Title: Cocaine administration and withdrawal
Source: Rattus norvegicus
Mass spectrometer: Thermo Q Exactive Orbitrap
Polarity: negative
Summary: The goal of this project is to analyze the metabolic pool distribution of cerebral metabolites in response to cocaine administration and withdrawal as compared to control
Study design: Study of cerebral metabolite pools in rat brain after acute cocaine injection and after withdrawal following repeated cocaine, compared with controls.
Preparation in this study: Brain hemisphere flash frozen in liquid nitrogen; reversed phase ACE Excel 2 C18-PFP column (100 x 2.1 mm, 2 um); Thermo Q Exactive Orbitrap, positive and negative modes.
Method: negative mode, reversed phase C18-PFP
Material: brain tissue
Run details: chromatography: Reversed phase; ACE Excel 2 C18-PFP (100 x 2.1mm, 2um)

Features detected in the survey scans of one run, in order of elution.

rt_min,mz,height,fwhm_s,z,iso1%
4.82,527.4,1.0e4,2,-,-
4.82,318.3,5.4e3,5,-,-
4.82,556.2,5.2e3,2,-,-
4.82,679.4,5.2e3,3,-,-
4.82,316.3,5.0e3,3,-,-
4.83,356.6,8.1e3,3,-,-
4.83,402.1,6.3e3,3,-,-
4.83,353.2,5.2e3,3,-,-
4.84,859.1,1.1e4,3,1,49
4.84,405.3,7.9e3,4,-,-
4.84,427.3,5.3e3,2,-,-
4.84,345.4,3.1e4,2,1,26
4.84,344.4,2.7e4,3,-,-
4.84,343.4,1.9e4,2,-,-
4.84,342.5,1.0e4,4,-,-
4.84,341.5,8.7e3,1,-,-
4.84,172.2,7.9e3,2,-,-
4.84,367.4,5.8e3,2,-,-
4.84,338.3,5.0e3,3,-,-
4.85,334.4,7.6e3,4,-,-
4.85,877.1,6.1e3,3,1,38
4.86,213.2,2.8e4,3,1,15
4.86,453.3,1.1e4,2,-,-
4.86,547.1,5.3e3,5,-,-
4.86,877.3,5.2e3,5,1,44
4.87,335.3,3.0e4,2,1,33
4.87,693.5,2.1e4,2,1,31
4.87,337.3,1.5e4,2,-,-
4.87,856.9,1.3e4,3,-,-
4.87,325.3,1.2e4,2,-,-
4.87,243.2,1.2e4,3,-,-
4.87,441.2,1.1e4,2,1,43
4.87,419.2,9.2e3,3,-,-
4.87,861.4,7.9e3,2,-,-
4.87,754.1,4.9e3,6,-,-
4.87,431.3,1.2e4,3,-,-
4.87,239.2,6.0e3,3,-,-
4.87,392.3,5.7e3,3,-,-
4.87,418.4,5.7e3,5,-,-
4.88,287.2,2.7e4,2,1,22
4.88,348.3,9.9e3,3,-,-
4.88,477.3,9.5e3,3,-,-
4.88,180.2,8.4e3,2,-,-
4.88,507.3,6.0e3,3,-,-
4.88,918.6,5.7e3,3,-,-
4.88,798.2,5.3e3,3,-,-
4.89,481.2,9.2e3,3,1,42
4.89,395.4,7.1e3,2,-,-
4.89,491.4,6.7e3,2,-,-
4.89,489.1,5.6e3,3,-,-
4.90,223.1,1.6e4,2,-,-
4.90,195.1,1.4e4,3,-,-
4.90,394.3,1.1e4,3,-,-
4.90,837.7,1.0e4,2,1,57
4.90,698.5,8.7e3,3,-,-
4.90,452.1,7.8e3,2,-,-
4.90,813.5,7.6e3,2,-,-
4.90,873.3,7.2e3,2,-,-
4.90,485.1,7.0e3,3,-,-
4.90,922.8,6.0e3,3,-,-
4.90,564.4,5.5e3,8,-,-
4.90,745.4,5.1e3,2,-,-
4.90,187.3,2.5e4,2,-,-
4.90,380.2,2.0e4,2,-,-
4.90,236.1,1.9e4,2,-,-
4.90,228.4,1.1e4,3,-,-
4.90,994.7,8.9e3,2,-,-
4.90,439.1,5.9e3,4,-,-
4.90,639.4,5.7e3,2,1,35
4.90,537.5,5.6e3,4,-,-
4.90,836.9,5.5e3,4,-,-
4.90,842.6,5.4e3,3,-,-
4.90,559.2,5.1e3,5,-,-
4.91,281.2,1.2e4,3,1,25
4.91,896.5,8.2e3,3,-,-
4.91,506.4,6.1e3,2,-,-
4.91,260.2,6.0e3,3,-,-
4.91,499.0,5.1e3,5,-,-
4.91,608.7,5.0e3,5,-,-
4.91,480.3,4.9e3,3,-,-
4.91,628.3,4.9e3,6,-,-
4.92,311.3,3.2e4,4,1,26
4.92,433.4,8.6e3,2,-,-
4.92,851.1,6.5e3,4,-,-
4.93,183.2,1.5e4,2,-,-
4.93,535.5,1.4e4,2,-,-
4.93,483.2,1.1e4,4,-,-
4.93,390.3,7.0e3,3,-,-
4.93,565.3,6.7e3,3,-,-
4.93,347.1,6.2e3,4,-,-
4.93,391.1,5.1e3,3,-,-
4.93,297.2,2.8e4,2,1,21
4.93,848.3,1.1e4,4,-,-
4.93,403.3,6.0e3,3,-,-
4.94,250.2,1.5e4,3,-,-
4.94,360.3,5.7e3,2,-,-
4.95,965.2,5.4e3,3,-,-
4.96,253.2,1.8e4,2,1,24
4.96,265.2,1.1e4,3,-,-
4.96,487.3,9.8e3,3,-,-
